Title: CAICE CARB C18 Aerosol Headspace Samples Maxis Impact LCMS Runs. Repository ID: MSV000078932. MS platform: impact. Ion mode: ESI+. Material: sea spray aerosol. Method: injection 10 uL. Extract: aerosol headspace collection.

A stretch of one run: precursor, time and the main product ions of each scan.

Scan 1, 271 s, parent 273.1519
+++ [over 40%]: 133.076, 229.134 | ++ [10 to 40%]: 95.085, 123.078, 132.048, 134.078, 139.075, 147.113, 158.083, 159.094, 169.079, 171.091, 172.099, 183.092, 186.115, 191.974, 196.099, 197.110, 198.120, 211.126, 213.141, 230.134

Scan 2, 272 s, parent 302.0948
+++ [over 40%]: 257.083, 259.098 | ++ [10 to 40%]: 129.045, 147.056, 258.087, 285.078 | + [up to 10%]: 98.975, 119.059, 130.044, 133.077, 145.076, 159.094, 172.098, 185.106, 187.131, 209.106, 213.147, 225.060, 227.116, 260.101, 285.229, 286.082

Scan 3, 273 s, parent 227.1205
+++ [over 40%]: 123.080, 149.095, 210.115 | ++ [10 to 40%]: 105.069, 106.074, 108.080, 109.063, 111.042, 119.087, 121.100, 124.079, 143.087, 145.104, 163.113, 167.067, 170.086, 171.094, 172.101, 176.084, 195.093, 209.109, 225.143

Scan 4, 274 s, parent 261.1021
+++ [over 40%]: 98.976, 133.077, 246.105, 259.094 | ++ [10 to 40%]: 131.062, 132.068, 143.061, 145.080, 159.094, 172.079, 185.107, 186.114, 187.086, 194.082, 215.158, 220.083, 221.096, 243.152, 247.109, 248.104, 258.089, 259.145

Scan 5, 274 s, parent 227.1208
+++ [over 40%]: 105.071, 121.099, 123.081, 149.097, 163.110 | ++ [10 to 40%]: 107.045, 107.088, 108.057, 108.079, 109.065, 122.101, 124.084, 128.063, 130.079, 145.097, 157.071, 172.099, 176.084, 186.117, 191.104, 209.112, 210.113

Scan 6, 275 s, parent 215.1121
+++ [over 40%]: 172.100 | ++ [10 to 40%]: 132.957, 157.077, 158.084, 171.092, 173.104 | + [up to 10%]: 114.947, 129.047, 133.076, 142.954, 144.068, 169.077, 170.084, 182.083, 183.093, 185.076, 197.108

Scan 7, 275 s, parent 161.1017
+++ [over 40%]: 131.061, 132.068 | ++ [10 to 40%]: 119.057, 133.072, 145.077 | + [up to 10%]: 91.058, 92.047, 96.998, 98.973, 104.049, 110.990, 115.055, 116.115, 118.071, 120.068, 121.026, 123.004, 140.982, 144.067, 147.094, 157.047, 158.073

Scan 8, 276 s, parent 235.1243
+++ [over 40%]: 109.065, 109.101, 121.026, 132.959, 137.062, 137.098, 143.008, 150.972, 153.081, 157.019, 161.062, 162.110, 163.077, 165.027, 167.039, 175.102, 180.028, 183.118, 189.138, 215.123, 217.158, 218.056

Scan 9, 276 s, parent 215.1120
+++ [over 40%]: 172.100 | ++ [10 to 40%]: 114.946, 119.061, 132.957, 137.097, 142.954, 144.069, 156.069, 157.077, 158.082, 171.092, 173.102, 187.124 | + [up to 10%]: 109.100, 131.063, 132.068, 145.075, 159.089, 170.082, 182.082, 197.108, 200.092

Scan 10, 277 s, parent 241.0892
+++ [over 40%]: 98.974, 156.070, 169.077, 170.084, 171.092, 199.084 | ++ [10 to 40%]: 119.061, 121.102, 152.068, 157.073, 158.054, 158.995, 172.097, 183.093, 185.107, 195.098, 197.112, 198.113, 199.126, 200.093, 213.107, 223.101

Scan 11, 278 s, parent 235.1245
+++ [over 40%]: 46.048, 108.057, 109.104, 110.070, 111.122, 123.080, 127.028, 129.048, 131.055, 131.972, 132.955, 145.075, 146.088, 147.115, 159.116, 161.072, 161.143, 174.070, 178.899, 211.071, 224.067, 227.065

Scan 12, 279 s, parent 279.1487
+++ [over 40%]: 163.075, 221.115 | ++ [10 to 40%]: 98.976, 123.040, 132.044, 133.074, 171.093, 198.104, 203.105, 219.095, 222.119, 261.147, 277.141 | + [up to 10%]: 102.862, 103.011, 130.110, 139.006, 165.069, 195.016, 208.094, 235.069, 237.087

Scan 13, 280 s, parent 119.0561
+++ [over 40%]: 52.970, 91.033, 92.051, 93.053, 117.045

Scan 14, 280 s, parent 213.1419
+++ [over 40%]: 109.102, 132.958 | ++ [10 to 40%]: 114.945, 119.083, 121.103, 130.963, 131.951, 137.096, 142.955, 144.068, 145.081, 150.970, 151.112, 152.117, 158.079, 169.077, 172.109, 177.129, 181.075, 183.086, 191.972, 211.097

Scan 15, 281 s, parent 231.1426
+++ [over 40%]: 158.085, 159.092, 173.108 | ++ [10 to 40%]: 145.078, 146.084, 157.076, 160.096, 171.093, 172.100, 174.112, 213.139 | + [up to 10%]: 109.100, 131.063, 137.098, 143.062, 147.084, 156.068, 169.075, 183.093, 198.114, 214.141, 216.124

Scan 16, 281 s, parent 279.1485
+++ [over 40%]: 221.116 | ++ [10 to 40%]: 57.895, 98.974, 109.097, 119.060, 145.073, 163.077, 164.079, 169.092, 172.038, 186.084, 195.133, 201.081, 203.102, 210.098, 218.059, 222.127, 246.092, 261.144, 276.136, 277.110, 277.142

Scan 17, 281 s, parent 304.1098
+++ [over 40%]: 259.099, 287.093 | ++ [10 to 40%]: 119.062, 131.060, 133.072, 136.056, 145.072, 158.070, 161.075, 168.059, 171.095, 172.102, 185.105, 198.107, 215.124, 226.107, 229.074, 260.103, 276.128, 286.111, 288.100, 289.096

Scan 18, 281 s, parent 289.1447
+++ [over 40%]: 203.107, 243.150, 247.100, 249.108 | ++ [10 to 40%]: 132.068, 172.099, 183.094, 184.100, 185.930, 196.092, 197.112, 198.115, 199.126, 200.130, 211.072, 231.088, 241.123, 248.104, 250.111, 272.089, 273.194, 287.211

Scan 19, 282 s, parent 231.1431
+++ [over 40%]: 173.108 | ++ [10 to 40%]: 132.068, 145.076, 146.084, 158.084, 171.093, 172.100, 174.111, 213.140 | + [up to 10%]: 131.060, 133.074, 143.062, 156.068, 157.076, 159.091, 169.076, 183.092, 198.117

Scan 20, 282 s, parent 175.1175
+++ [over 40%]: 132.068 | ++ [10 to 40%]: 131.060, 145.076 | + [up to 10%]: 58.014, 105.069, 117.054, 119.060, 123.077, 133.072, 143.947, 146.083, 157.019, 158.082, 159.091, 161.092, 173.106

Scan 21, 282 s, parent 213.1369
+++ [over 40%]: 132.958, 211.098 | ++ [10 to 40%]: 114.948, 121.104, 130.962, 131.063, 131.949, 133.956, 140.051, 142.953, 149.956, 150.970, 158.085, 169.071, 172.099, 173.965, 184.088, 195.139 | + [up to 10%]: 115.051, 151.970, 172.131, 189.045

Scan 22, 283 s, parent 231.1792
+++ [over 40%]: 132.068, 145.076, 173.108 | ++ [10 to 40%]: 131.061, 133.073, 146.084, 158.084, 171.093, 213.139 | + [up to 10%]: 119.062, 137.096, 143.058, 147.086, 157.077, 159.091, 169.075, 172.100, 174.113, 183.091, 185.106, 197.110, 198.117

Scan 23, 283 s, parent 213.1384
+++ [over 40%]: 132.958 | ++ [10 to 40%]: 114.946, 130.963, 131.948, 133.957, 140.049, 142.954, 144.066, 145.072, 149.135, 150.969, 157.076, 158.082, 168.064, 169.074, 171.090, 172.098, 173.963, 184.091, 194.073, 197.110, 211.098

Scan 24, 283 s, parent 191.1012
+++ [over 40%]: 131.060, 132.069, 150.090, 159.091 | ++ [10 to 40%]: 77.035, 104.051, 115.961, 119.054, 122.136, 129.072, 133.071, 134.064, 142.953, 143.085, 145.073, 149.084, 157.073, 160.089, 166.034, 173.071, 184.042, 189.139

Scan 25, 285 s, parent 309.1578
+++ [over 40%]: 253.106 | ++ [10 to 40%]: 121.059, 124.047, 153.051, 157.081, 181.088, 195.067, 196.078, 210.086, 251.128, 252.130, 254.108, 265.937, 307.154 | + [up to 10%]: 123.087, 131.053, 152.049, 161.098, 182.086, 209.121, 233.094, 266.122

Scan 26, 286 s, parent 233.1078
+++ [over 40%]: 132.070, 145.076, 146.083, 171.092, 173.108, 213.143, 231.188 | ++ [10 to 40%]: 114.949, 132.957, 133.076, 143.060, 144.067, 157.080, 158.083, 169.076, 172.097, 174.112, 183.090, 184.092, 195.077, 215.156, 231.154

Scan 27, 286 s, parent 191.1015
+++ [over 40%]: 119.062, 131.062, 132.068, 142.954, 150.092, 159.093, 189.097 | ++ [10 to 40%]: 103.056, 105.071, 107.020, 107.075, 112.038, 123.080, 128.954, 131.947, 134.059, 139.005, 143.059, 144.064, 147.077, 174.093, 189.135

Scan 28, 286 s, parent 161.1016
+++ [over 40%]: 131.060, 132.069 | ++ [10 to 40%]: 133.073, 145.077 | + [up to 10%]: 44.978, 51.894, 82.076, 94.069, 98.987, 105.071, 115.052, 117.073, 119.061, 119.883, 121.069, 122.026, 132.995, 139.121, 143.078, 151.052, 158.969, 159.094

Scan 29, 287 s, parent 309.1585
+++ [over 40%]: 253.106 | ++ [10 to 40%]: 181.085, 195.063, 210.088, 211.095, 251.126, 254.108 | + [up to 10%]: 109.027, 121.060, 123.042, 124.052, 133.103, 152.043, 153.052, 157.075, 182.088, 196.072, 203.103, 235.094, 252.125, 289.143, 291.157

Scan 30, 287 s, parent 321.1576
+++ [over 40%]: 109.070, 123.078, 145.075, 165.092, 179.064, 205.082, 213.066, 214.130, 263.127, 301.195, 319.159 | ++ [10 to 40%]: 96.996, 141.065, 159.086, 171.099, 187.136, 188.133, 198.089, 209.131, 224.049, 256.106, 275.094
